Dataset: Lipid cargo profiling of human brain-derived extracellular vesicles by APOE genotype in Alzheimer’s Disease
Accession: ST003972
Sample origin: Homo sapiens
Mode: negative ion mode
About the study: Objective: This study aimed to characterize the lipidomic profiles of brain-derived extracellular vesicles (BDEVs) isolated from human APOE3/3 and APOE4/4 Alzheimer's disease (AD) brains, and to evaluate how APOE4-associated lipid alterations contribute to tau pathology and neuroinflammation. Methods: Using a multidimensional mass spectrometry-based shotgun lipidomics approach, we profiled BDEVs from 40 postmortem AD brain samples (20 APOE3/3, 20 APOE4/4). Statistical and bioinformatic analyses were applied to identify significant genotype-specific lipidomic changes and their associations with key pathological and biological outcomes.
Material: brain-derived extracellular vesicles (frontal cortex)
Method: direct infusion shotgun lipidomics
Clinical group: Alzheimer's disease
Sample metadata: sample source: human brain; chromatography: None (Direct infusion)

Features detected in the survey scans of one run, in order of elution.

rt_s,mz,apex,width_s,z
41,594.341,8.4e4,15,-
41,601.461,7.1e4,12,-
42,793.504,1.2e5,29,-
42,699.981,1.1e5,21,-
42,872.531,1.1e5,5,-
42,898.545,9.9e4,6,-
42,788.507,9.5e4,16,-
42,828.539,9.3e4,8,-
42,843.520,8.0e4,9,-
42,870.624,7.8e4,10,-
42,879.670,7.0e4,4,-
42,826.561,1.4e5,23,-
42,737.511,1.1e5,16,-
42,847.663,1.0e5,9,-
42,627.532,9.9e4,14,-
43,851.528,1.1e5,12,-
43,783.538,1.0e5,14,-
43,899.530,1.0e5,20,-
43,868.536,8.6e4,14,-
43,830.554,8.5e4,12,-
43,588.331,7.8e4,4,-
43,736.405,7.4e4,7,-
44,558.333,1.2e5,51,-
44,781.538,1.1e5,11,-
44,916.620,9.7e4,7,-
44,843.632,9.2e4,18,-
44,632.492,8.6e4,15,-
44,871.534,6.8e4,5,-
44,619.918,1.2e5,47,-
45,828.578,1.3e5,66,-
45,745.523,1.0e5,64,-
45,818.629,9.3e4,7,-
45,603.532,8.0e4,5,-
45,919.675,1.1e5,14,-
45,753.506,9.2e4,4,-
45,805.503,7.2e4,5,-
46,711.498,9.0e4,32,-
46,859.628,8.3e4,5,-
46,886.509,8.2e4,12,-
46,827.522,7.6e4,15,-
